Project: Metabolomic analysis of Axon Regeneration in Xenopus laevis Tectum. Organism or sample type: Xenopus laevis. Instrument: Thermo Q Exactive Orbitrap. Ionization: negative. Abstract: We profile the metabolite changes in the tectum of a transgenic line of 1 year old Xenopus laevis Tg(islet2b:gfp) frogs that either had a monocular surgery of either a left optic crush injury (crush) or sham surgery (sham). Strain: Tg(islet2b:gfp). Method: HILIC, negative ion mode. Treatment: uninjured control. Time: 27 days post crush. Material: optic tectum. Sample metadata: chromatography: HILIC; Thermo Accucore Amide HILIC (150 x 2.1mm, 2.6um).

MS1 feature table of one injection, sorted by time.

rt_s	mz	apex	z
247	219.8551	5.8e4	-
247	161.8417	5.7e4	-
247	441.6817	3.4e4	-
247	173.0844	3.3e4	-
247	197.8025	3.2e4	-
247	105.0182	2.9e4	-
247	159.8444	2.8e4	-
247	148.0065	2.5e4	-
247	195.8056	2.4e4	-
247	102.9557	2.3e4	-
247	259.8165	2.3e4	-
247	443.6787	2.1e4	-
247	203.8440	1.6e4	-
247	162.8351	1.4e4	-
247	179.8413	1.3e4	-
247	92.9268	1.2e4	-
247	167.8359	1.2e4	-
247	209.0614	1.1e4	-
247	161.8491	1.0e4	-
247	137.0082	1.0e4	-
247	211.8306	8.3e3	-
247	264.9347	7.8e3	-
247	107.9847	7.0e3	-
247	256.8222	6.2e3	-
247	309.0667	6.1e3	-
247	184.8860	5.5e3	-
247	182.8995	5.4e3	-
247	302.0285	5.1e3	-
247	131.0353	5.0e3	-
247	166.9238	4.3e3	-
247	197.8814	4.1e3	-
247	181.8382	4.1e3	-
247	409.1917	3.8e3	-
247	126.9040	3.8e3	-
247	158.0715	3.7e3	-
247	199.8456	3.7e3	-
247	258.8191	3.4e3	-
247	237.8614	3.4e3	-
247	350.0080	3.3e3	-
247	115.0026	3.2e3	-
247	186.8830	3.1e3	-
247	301.1003	2.8e3	-
247	206.9442	2.7e3	-
248	118.0036	1.6e4	-
248	224.0772	9.7e3	-
248	518.0747	7.9e3	-
248	594.3226	7.9e3	-
248	423.2076	6.8e3	-
248	231.8181	6.4e3	-
248	455.6724	5.0e3	-
248	436.0717	4.7e3	-
248	395.1760	4.0e3	-
248	498.2802	3.7e3	-
248	199.8124	3.2e3	-
248	87.7295	3.1e3	-
252	68.9944	3.5e4	-
252	177.8649	2.0e4	-
252	148.9517	1.2e4	-
252	224.9826	8.2e3	-
253	157.8715	3.3e4	-
253	439.6845	3.1e4	-
253	107.9927	2.2e4	-
253	102.9556	1.0e4	-
253	92.9268	1.0e4	-
253	409.6565	7.9e3	-
253	81.9769	4.0e3	-
253	453.6752	3.9e3	-
253	417.6444	3.8e3	-
253	131.0353	3.6e3	-
253	209.0039	3.1e3	-
253	438.2435	2.9e3	-
253	160.8684	2.6e3	-
254	195.8062	2.5e4	-
254	437.6877	1.6e4	-
254	411.6533	1.4e4	-
254	199.7996	1.4e4	-
254	105.9593	1.3e4	-
254	172.0838	1.1e4	-
254	415.6473	1.0e4	-
254	445.6758	8.0e3	-
254	469.7128	7.8e3	-
254	467.7160	7.0e3	-
254	416.6087	5.8e3	-
254	471.7099	4.7e3	-
254	414.6119	3.9e3	-
254	420.6028	3.7e3	-
254	432.5826	3.4e3	-
254	339.2001	3.2e3	-
254	117.0196	2.9e3	-
254	450.6832	2.7e3	-
255	252.1088	7.4e3	-
255	171.8311	4.4e3	-
255	87.7272	4.1e3	-
256	200.8050	4.7e4	-
256	159.8444	2.2e4	-
256	163.8462	1.1e4	-
256	164.8387	5.1e3	-
256	119.9459	3.2e3	-
256	197.7906	3.1e3	-
257	189.9310	3.0e4	-
257	148.9517	1.3e4	-
257	156.0559	9.5e3	-
257	353.0763	5.8e3	-
257	118.9914	2.9e3	-
257	169.8345	2.8e3	-
257	163.9849	2.8e3	-
258	173.0844	2.7e4	-
258	142.8957	2.3e4	-
258	167.8360	1.4e4	-
258	139.0010	1.2e4	-
258	789.5472	3.3e3	-
258	172.0938	3.3e3	-
258	87.7270	3.0e3	-
259	195.8055	2.7e4	-
259	197.7778	5.0e3	-
259	172.0645	4.1e3	-
262	179.8412	9.6e3	-
263	387.0784	4.9e3	-
263	131.0350	3.4e3	-
265	789.5103	4.0e3	-
265	87.7260	3.7e3	-
266	186.1032	6.0e4	-
266	189.9311	5.6e4	-
266	157.8717	4.1e4	-
266	200.1189	3.8e4	-
266	180.9725	3.4e4	-
266	259.8165	2.9e4	-
266	182.8962	2.7e4	-
266	443.6788	2.6e4	-
266	191.8546	2.5e4	-
266	177.8442	2.2e4	-
266	126.8800	2.2e4	-
266	248.9607	2.2e4	-
266	105.0182	1.9e4	-
266	159.8687	1.9e4	-
266	437.6877	1.8e4	-
266	171.8703	1.7e4	-
266	105.9593	1.6e4	-
266	107.9927	1.6e4	-
266	199.8005	1.5e4	-
266	238.8583	1.4e4	-
266	185.8652	1.3e4	-
266	128.8771	1.1e4	-
266	132.8694	1.1e4	-
266	174.8643	1.1e4	-
266	316.9482	9.4e3	-
266	159.8594	9.2e3	-
266	159.8780	8.7e3	-
266	104.9527	8.3e3	-
266	206.8399	8.0e3	-
266	188.9327	7.9e3	-
266	211.8305	7.6e3	-
266	184.8860	7.5e3	-
266	181.8384	7.0e3	-
266	125.8719	7.0e3	-
266	210.8235	6.8e3	-
266	194.9149	6.7e3	-
266	247.8903	6.6e3	-
266	217.8653	6.5e3	-
266	194.9239	6.0e3	-
266	118.9297	5.8e3	-
266	264.9347	5.7e3	-
266	161.8750	5.7e3	-
266	197.7932	4.9e3	-
266	173.8675	4.7e3	-
266	308.9644	4.6e3	-
266	297.8694	4.5e3	-
266	119.9459	4.4e3	-
266	197.8220	4.1e3	-
266	499.7237	4.1e3	-
266	242.9435	4.0e3	-
266	126.9040	3.8e3	-
266	197.7330	3.7e3	-
266	207.9182	3.1e3	-
266	91.8757	2.8e3	-
266	144.0558	2.8e3	-
267	186.8830	4.5e3	-
268	80.9731	8.2e3	-
268	196.9466	6.6e3	-
268	265.8512	5.2e3	-
270	102.9557	3.5e4	-
270	223.8493	2.8e4	-
270	105.0182	2.7e4	-
270	92.9268	2.5e4	-
270	94.9239	1.8e4	-
270	161.8491	1.6e4	-
270	199.8101	1.3e4	-
270	162.8424	1.1e4	-
270	181.8992	1.0e4	-
270	240.8553	8.4e3	-
270	208.8368	7.2e3	-
270	215.7996	6.0e3	-
270	217.8598	5.7e3	-
270	237.8613	5.0e3	-
270	178.9037	4.9e3	-
270	127.8690	4.4e3	-
270	183.8477	4.2e3	-
270	206.8426	4.0e3	-
270	248.9732	3.7e3	-
270	275.8243	3.7e3	-
270	501.7208	3.2e3	-
270	419.0847	2.7e3	-
270	141.8942	2.7e3	-
270	233.8162	2.6e3	-
271	197.8027	3.3e4	-
271	173.0844	2.1e4	-
271	167.8360	9.1e3	-
271	131.0353	3.1e3	-
275	87.7233	2.8e3	-
276	92.9268	3.1e4	-
276	94.9238	1.4e4	-
276	104.9527	1.1e4	-
276	96.9589	5.8e3	-
276	165.8432	3.5e3	-
277	437.6876	5.7e4	1
277	172.8672	5.0e4	-
277	180.8990	4.9e4	-
277	415.6473	4.6e4	-
277	259.8165	3.6e4	-
277	159.8444	3.4e4	1
277	445.6756	3.3e4	-
277	180.9724	3.1e4	-
277	409.6564	2.8e4	-
277	469.7129	2.8e4	-
277	418.6057	2.6e4	-
277	199.7994	2.3e4	-
277	416.6086	2.3e4	-
277	248.9605	2.2e4	-
277	223.8492	2.1e4	-
277	467.7158	2.0e4	-
277	169.8732	1.9e4	-
277	128.9586	1.9e4	-
277	417.6444	1.9e4	-
277	471.7099	1.7e4	-
277	162.8347	1.6e4	-
277	420.6027	1.5e4	-
277	454.6769	1.5e4	-
277	452.6800	1.5e4	-
277	173.0844	1.3e4	-
277	126.8800	1.2e4	-
277	203.8440	1.1e4	-
277	163.8461	1.1e4	-
277	316.9481	1.1e4	-
277	465.7190	1.1e4	-
277	414.6116	1.1e4	-
277	248.8871	1.0e4	-
277	456.6738	9.9e3	-
277	258.9161	8.8e3	-
277	157.8622	8.5e3	-
277	231.9315	8.1e3	-
277	450.6831	7.9e3	-
277	181.8993	7.6e3	-
277	253.8269	7.3e3	-
277	473.7068	6.8e3	-
277	435.6919	6.6e3	-
277	256.8220	6.6e3	-
277	434.5796	6.6e3	-
277	152.8829	6.6e3	-
277	125.8719	6.5e3	-
277	432.5827	6.2e3	-
277	447.6727	6.1e3	-
277	199.7966	6.0e3	-
277	265.8511	6.0e3	-
277	247.8902	5.8e3	-
277	137.0082	5.7e3	-
277	419.6415	5.3e3	-
277	168.8748	5.2e3	-
277	150.8857	5.1e3	-
277	267.8481	5.0e3	-
277	422.5998	5.0e3	-
277	258.8191	4.8e3	-
277	497.7262	4.3e3	-
277	436.5766	4.2e3	-
277	135.9120	4.1e3	-
277	458.6711	4.0e3	-
277	217.8597	4.0e3	-
277	261.8132	3.9e3	-
277	264.9347	3.8e3	-
277	140.9118	3.8e3	-
277	199.8329	3.6e3	-
277	186.8830	3.5e3	-
277	495.7291	3.5e3	-
277	119.9459	3.4e3	-
277	407.6607	3.3e3	-
277	87.7278	2.9e3	-
277	162.8593	2.9e3	-
277	182.0218	2.7e3	-
277	430.5856	2.6e3	-
278	158.9902	5.6e4	-
278	197.8037	4.6e4	-
278	199.8003	1.9e4	-
278	148.9517	1.2e4	-
278	159.8686	7.1e3	-
278	172.0834	6.3e3	-
278	87.7259	4.3e3	-
278	789.5275	4.1e3	-
278	251.1151	3.6e3	-
278	199.7752	3.5e3	-
279	195.7830	5.5e3	-
279	195.8401	4.1e3	-
283	157.8717	7.5e3	-
285	166.8325	5.7e4	-
285	190.9280	3.4e4	-
285	186.1031	1.6e4	-
285	179.8413	1.2e4	-
285	258.8190	5.4e3	-
285	172.0912	5.0e3	-
285	414.6507	3.4e3	-
285	159.8779	2.9e3	-
285	219.8451	2.6e3	-
287	92.9268	2.1e4	-
287	102.9556	2.0e4	-
287	80.9731	5.6e3	-
287	258.9161	4.2e3	-
287	96.9589	3.4e3	-
287	220.7974	3.2e3	-
287	87.7285	2.8e3	-
288	94.9239	1.5e4	-
291	196.8109	5.2e4	-
291	173.0843	3.9e3	-
293	161.8416	4.2e4	-
293	190.9279	3.3e4	-
293	92.9268	3.2e4	-
293	94.9238	2.0e4	-
293	179.9021	8.0e3	-
293	150.8857	5.6e3	-
293	221.8003	4.6e3	-
293	237.8613	3.2e3	-
293	181.8383	3.2e3	-
302	190.9279	2.5e4	-
302	180.9724	2.3e4	-
302	172.8672	1.5e4	-
302	316.9480	5.3e3	-
302	164.8388	3.2e3	-
306	208.0643	4.9e4	-
306	257.8193	2.4e4	-
306	82.9706	2.0e4	-
306	180.9724	1.8e4	-
306	170.9435	6.6e3	-
306	104.9527	4.8e3	-
307	132.8668	4.8e4	-
307	150.8857	3.7e3	-
310	193.8151	2.5e4	-
314	128.9585	1.1e4	-
318	82.9706	2.6e4	-
318	94.9238	9.3e3	-
318	105.0181	6.5e3	-
321	82.9706	3.4e4	-
321	102.9556	2.3e4	-
321	92.9268	1.7e4	-
321	190.9279	1.5e4	-
321	104.9527	8.2e3	-
321	93.0067	5.4e3	-
321	182.8961	4.5e3	-
322	255.8222	2.6e4	-
322	257.8193	2.5e4	-
322	128.9585	1.8e4	-
322	180.8990	1.5e4	-
322	161.8416	1.3e4	-
322	166.8324	1.2e4	-
322	259.8164	7.6e3	-
322	118.9297	7.5e3	-
322	159.8443	6.8e3	-
322	150.8857	4.9e3	-
322	110.8979	4.5e3	-
322	152.8828	4.2e3	-
322	238.9316	4.2e3	-
322	189.8575	3.7e3	-
322	137.0082	3.4e3	-
322	231.9315	3.1e3	-
322	119.9459	2.7e3	-
328	172.0873	6.1e4	-
328	180.9724	4.2e4	-
328	160.8428	3.5e4	-
328	92.0058	3.1e4	-
328	190.9279	2.8e4	-
328	105.0181	2.8e4	-
328	94.9238	2.7e4	-
328	257.8193	2.6e4	-
328	180.8990	2.0e4	-
328	170.9435	1.7e4	-
328	248.9605	1.7e4	-
328	219.8550	1.3e4	-
328	221.8521	1.2e4	-
328	93.0067	1.1e4	-
328	137.0082	9.0e3	-
328	187.8604	8.9e3	-
328	196.9464	8.5e3	-
328	174.9554	8.2e3	-
328	218.0932	8.1e3	-
328	189.9310	8.0e3	-
328	160.9146	7.1e3	-
328	248.8870	6.8e3	-
328	84.9499	6.6e3	-
328	316.9481	6.5e3	-
328	172.9406	6.5e3	-
328	238.9316	6.5e3	-
328	179.9021	6.5e3	-
328	228.9027	6.2e3	-
328	258.9159	5.6e3	-
